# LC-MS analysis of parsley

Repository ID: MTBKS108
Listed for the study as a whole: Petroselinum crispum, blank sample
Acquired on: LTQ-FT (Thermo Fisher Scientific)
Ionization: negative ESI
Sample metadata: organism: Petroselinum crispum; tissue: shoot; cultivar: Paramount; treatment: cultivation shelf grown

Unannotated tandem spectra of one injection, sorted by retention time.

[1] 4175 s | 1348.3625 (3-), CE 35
(1150.2958,1000)

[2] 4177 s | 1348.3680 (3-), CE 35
(981.5759,121)
(1316.4847,267)
(1323.3499,1000)
(1330.7188,88)

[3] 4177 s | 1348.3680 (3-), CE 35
(1065.6355,1000)
(1305.9941,478)
(1329.9521,614)

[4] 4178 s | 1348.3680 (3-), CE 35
(961.4998,1000)

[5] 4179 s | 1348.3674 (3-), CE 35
(1000.3756,250)
(1035.4370,388)
(1236.9080,1000)

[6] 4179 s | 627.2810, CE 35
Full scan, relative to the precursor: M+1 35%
(472.4162,22)
(504.3993,29)
(551.3384,103)
(595.3707,1000)

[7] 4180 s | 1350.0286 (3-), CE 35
(952.2551,240)
(1019.5229,128)
(1261.6167,1000)
(1319.2921,742)
(1324.4056,957)

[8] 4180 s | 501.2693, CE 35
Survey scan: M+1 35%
(207.1849,370)
(229.1373,109)
(247.2260,54)
(261.2310,35)
(265.2936,189)
(351.2577,52)
(357.3502,30)
(375.3165,20)
(390.1194,45)
(429.3655,31)
(437.4876,52)
(440.7865,54)
(441.5319,28)
(455.2534,1000)
(456.4668,37)
(457.3914,120)
(465.3731,78)
(469.4235,20)
(470.9553,38)
(482.7582,44)
(483.3753,53)

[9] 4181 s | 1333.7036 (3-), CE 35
(1284.1619,63)
(1288.0557,78)
(1289.3511,22)
(1293.7952,221)
(1294.4673,32)
(1298.4867,279)
(1304.0303,353)
(1308.5283,1000)
(1309.2439,24)
(1312.7983,176)
(1313.4824,53)
(1318.5310,404)
(1911.9587,29)
(1945.7278,22)

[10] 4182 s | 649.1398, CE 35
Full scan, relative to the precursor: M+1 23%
(307.3034,33)
(337.3340,21)
(447.4686,45)
(512.3246,21)
(532.6220,24)
(576.4079,52)
(587.5238,35)
(595.2619,98)
(604.5734,57)
(605.2509,1000)
(612.7863,92)
(613.4285,67)
(631.4900,21)

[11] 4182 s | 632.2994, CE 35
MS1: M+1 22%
(178.9210,54)
(210.0378,49)
(254.0876,393)
(255.2977,26)
(272.2025,1000)
(306.2256,25)
(359.3439,219)
(503.2907,57)
(572.1984,23)
(574.3712,27)
(585.3914,26)
(600.0338,21)
(614.3399,39)

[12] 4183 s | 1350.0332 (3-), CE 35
(975.2218,266)
(1121.3958,560)
(1208.6174,771)
(1287.7488,171)
(1324.8116,1000)
(1334.7069,350)

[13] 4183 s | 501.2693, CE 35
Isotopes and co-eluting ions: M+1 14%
(161.0065,85)
(192.9919,25)
(207.1841,487)
(265.2758,92)
(293.0911,50)
(309.3241,22)
(329.3798,42)
(359.0760,72)
(381.3127,22)
(385.3239,94)
(397.3244,24)
(399.4546,45)
(401.2431,64)
(411.1441,21)
(411.9145,28)
(413.2138,28)
(427.0156,77)
(437.4461,75)
(441.3819,33)
(443.1107,28)
(455.1400,1000)
(457.4680,75)
(458.1612,56)
(459.4580,42)
(466.0782,32)
(472.1177,23)
(473.4604,80)
(483.2632,75)

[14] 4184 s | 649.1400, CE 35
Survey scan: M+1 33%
(204.9267,21)
(288.2170,47)
(327.0946,26)
(341.3251,30)
(391.3962,23)
(425.4185,34)
(440.4867,22)
(455.3428,25)
(473.3989,47)
(508.5305,24)
(595.4106,128)
(602.5992,55)
(603.3433,46)
(605.2414,1000)
(613.2241,98)
(617.3497,43)
(620.7454,33)
(631.1611,75)
(632.8354,41)

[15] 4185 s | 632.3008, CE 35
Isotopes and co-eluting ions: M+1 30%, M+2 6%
(178.9978,30)
(210.2063,48)
(254.0369,311)
(272.1733,1000)
(306.1891,30)
(359.3499,199)
(588.1767,30)
(614.1082,54)

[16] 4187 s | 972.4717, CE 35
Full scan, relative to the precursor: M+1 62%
(271.9763,36)
(288.1908,48)
(306.1282,1000)
(458.4243,27)
(843.5275,76)
(928.7142,27)
(954.4448,279)

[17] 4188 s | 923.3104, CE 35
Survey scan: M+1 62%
(339.3843,29)
(353.1461,40)
(501.2307,28)
(533.2206,35)
(551.3370,81)
(727.3442,1000)
(729.2960,31)
(781.3132,101)
(875.3106,56)
(878.5144,25)
(905.0034,158)

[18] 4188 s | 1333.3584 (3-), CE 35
(1241.2605,24)
(1264.9438,27)
(1284.1711,52)
(1294.2352,182)
(1298.6451,189)
(1303.0477,114)
(1304.2450,345)
(1308.8987,1000)
(1309.5383,83)
(1313.0879,322)
(1313.7745,158)
(1318.7505,209)

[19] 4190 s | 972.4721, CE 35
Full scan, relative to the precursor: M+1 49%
(272.0429,25)
(277.2358,53)
(288.2268,74)
(306.1138,1000)
(514.4971,23)
(632.6136,60)
(694.6834,52)
(707.5195,22)
(843.2916,56)
(885.8080,32)
(927.8624,36)
(954.4563,252)

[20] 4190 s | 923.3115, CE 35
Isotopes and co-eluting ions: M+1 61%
(341.1854,21)
(473.5152,22)
(501.3356,48)
(551.3201,49)
(661.5069,21)
(709.4465,35)
(727.2159,1000)
(781.2361,82)
(875.1894,30)
(887.6976,40)
(905.1070,153)

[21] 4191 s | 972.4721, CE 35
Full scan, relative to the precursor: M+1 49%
(272.0168,30)
(288.1604,117)
(306.1141,1000)
(307.1763,147)
(444.8406,26)
(499.5052,38)
(565.6245,24)
(762.1828,24)
(844.0329,64)
(844.9200,58)
(855.1025,36)
(912.9715,61)
(941.0286,26)
(954.5712,155)
(955.4810,106)

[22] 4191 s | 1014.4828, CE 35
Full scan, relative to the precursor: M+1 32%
(306.1134,1000)
(450.8134,35)
(622.1876,192)
(650.7144,58)
(733.6274,83)
(962.5024,70)
(969.9873,82)
(973.5813,83)
(992.0049,344)

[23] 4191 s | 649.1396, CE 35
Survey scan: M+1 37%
(269.0562,56)
(317.2825,29)
(341.1021,98)
(371.3379,94)
(377.7256,25)
(397.3116,133)
(415.2635,35)
(416.4949,134)
(457.2735,23)
(463.4012,85)
(473.2299,84)
(483.7803,120)
(519.5444,50)
(527.5874,40)
(551.2433,134)
(559.6578,66)
(570.7431,41)
(573.4819,24)
(574.7919,26)
(582.3691,67)
(587.1908,168)
(588.3589,92)
(589.5292,59)
(590.5302,33)
(593.4991,31)
(595.4699,142)
(596.4004,141)
(604.4529,88)
(606.2183,1000)
(613.1934,390)
(614.4290,137)
(618.1667,94)
(622.5927,104)
(631.2241,215)
(632.3983,176)

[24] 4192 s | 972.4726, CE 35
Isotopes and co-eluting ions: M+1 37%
(271.9168,45)
(288.0592,124)
(299.0894,21)
(306.1570,1000)
(307.2178,120)
(702.3182,46)
(744.7149,31)
(773.2780,23)
(799.3071,20)
(844.5821,75)
(911.3061,39)
(929.8271,69)
(954.5278,182)
(955.5287,146)

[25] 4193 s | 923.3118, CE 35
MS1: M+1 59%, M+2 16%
(354.2231,20)
(375.3214,30)
(409.2004,28)
(533.3117,35)
(534.5550,25)
(551.3047,48)
(552.4573,25)
(695.3620,24)
(700.3553,49)
(710.0875,39)
(712.8908,33)
(725.5002,41)
(726.4964,78)
(727.2905,1000)
(728.3284,799)
(781.4238,24)
(782.3937,117)
(875.3818,51)
(876.2568,84)
(888.3432,31)
(895.1191,28)
(905.3818,154)
(906.3182,142)

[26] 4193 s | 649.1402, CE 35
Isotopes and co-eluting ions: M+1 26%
(291.1110,53)
(312.8608,34)
(325.1163,56)
(361.4026,51)
(397.3748,118)
(406.1816,61)
(448.3212,44)
(449.4149,34)
(473.8777,251)
(492.0662,50)
(535.4401,28)
(543.3146,127)
(560.3103,31)
(564.3467,83)
(570.6313,100)
(587.4717,120)
(588.4421,202)
(595.4797,417)
(604.0870,140)
(605.3708,151)
(606.2791,1000)
(613.5984,27)
(614.2693,200)
(631.8088,225)
(632.6597,22)

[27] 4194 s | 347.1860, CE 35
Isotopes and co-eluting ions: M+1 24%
(285.2956,21)
(301.2074,49)
(303.2327,1000)
(329.2383,102)

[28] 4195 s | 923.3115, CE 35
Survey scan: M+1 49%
(308.7989,21)
(516.3314,34)
(551.2133,51)
(552.3441,29)
(709.2814,50)
(725.5461,25)
(726.6910,124)
(727.3140,1000)
(728.2631,960)
(730.2753,41)
(781.2147,29)
(782.2701,51)
(875.3726,51)
(876.3052,51)
(904.6281,24)
(905.2733,55)
(906.1662,200)

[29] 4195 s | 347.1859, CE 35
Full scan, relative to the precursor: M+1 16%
(257.1640,30)
(301.2533,35)
(303.3094,1000)
(329.3211,104)

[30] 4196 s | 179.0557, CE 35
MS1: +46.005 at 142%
(86.9199,31)
(98.9290,25)
(116.9642,44)
(118.9996,75)
(125.0475,24)
(134.9320,32)
(143.0615,117)
(150.8941,92)
(158.9810,24)
(160.9953,444)
(164.0587,1000)

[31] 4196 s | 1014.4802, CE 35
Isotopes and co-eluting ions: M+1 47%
(306.1671,1000)
(555.2397,72)
(596.1512,85)
(598.1611,130)
(740.1855,38)
(759.5555,181)
(761.5217,42)
(787.5342,261)
(818.0789,28)
(841.0331,30)
(951.5624,164)
(969.0405,159)
(978.3728,344)
(993.9514,186)
(996.0835,481)
(996.7195,319)

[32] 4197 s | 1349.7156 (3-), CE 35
(983.0431,254)
(1113.9955,533)
(1301.3464,1000)
(1305.6901,786)

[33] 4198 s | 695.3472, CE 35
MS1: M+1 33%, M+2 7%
(267.0661,48)
(347.1432,38)
(397.2560,30)
(443.3026,25)
(461.2510,28)
(487.5186,27)
(511.4763,43)
(538.8715,24)
(549.5070,27)
(585.1470,25)
(602.1997,21)
(605.4686,21)
(619.4365,48)
(623.2891,40)
(631.1649,226)
(649.1487,1000)
(649.7914,113)
(651.3575,170)
(659.5187,20)
(663.5162,41)
(677.2939,120)

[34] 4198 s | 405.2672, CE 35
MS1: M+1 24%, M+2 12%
(341.3485,301)
(359.3167,1000)
(387.1874,54)

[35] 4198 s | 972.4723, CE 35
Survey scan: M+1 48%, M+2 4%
(273.2370,34)
(273.9732,171)
(289.0042,34)
(304.0880,64)
(306.0559,1000)
(307.3076,103)
(308.1017,114)
(360.1888,126)
(711.5680,35)
(761.2384,38)
(811.5960,41)
(853.4714,34)
(912.2789,102)
(927.9111,71)
(929.8228,167)
(938.5425,135)
(942.7674,77)
(952.1264,195)
(954.7057,153)
(956.3552,144)
(956.9682,277)

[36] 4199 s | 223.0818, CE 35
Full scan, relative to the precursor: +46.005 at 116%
(163.0392,1000)
(177.0765,48)
(179.0922,31)
(181.0800,21)
(205.1708,50)

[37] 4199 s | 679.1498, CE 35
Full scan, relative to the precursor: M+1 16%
(291.3386,29)
(486.2095,21)
(493.5362,21)
(594.6398,52)
(617.9352,26)
(633.5714,24)
(635.2198,1000)
(643.2652,42)
(647.2742,20)
(661.3209,44)

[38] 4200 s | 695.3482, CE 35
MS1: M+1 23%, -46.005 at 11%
(305.1295,60)
(397.3018,58)
(401.3021,24)
(415.0176,34)
(507.0820,27)
(538.7719,51)
(592.1580,21)
(601.4802,20)
(609.2716,60)
(610.7054,48)
(628.1015,45)
(631.0208,376)
(649.2498,1000)
(651.3874,99)
(677.3801,50)

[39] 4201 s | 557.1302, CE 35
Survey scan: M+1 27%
(349.2467,28)
(469.1793,23)
(513.1725,1000)
(539.2841,32)

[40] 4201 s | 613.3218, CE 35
(252.8910,41)
(295.7790,52)
(343.6698,51)
(359.3929,57)
(385.2884,40)
(449.3232,60)
(481.1974,52)
(507.9668,20)
(525.4882,69)
(526.4737,23)
(541.3433,51)
(543.4382,40)
(551.0048,70)
(569.1885,128)
(578.2341,34)
(585.9522,20)
(593.1120,36)
(595.4321,1000)
(598.2326,25)
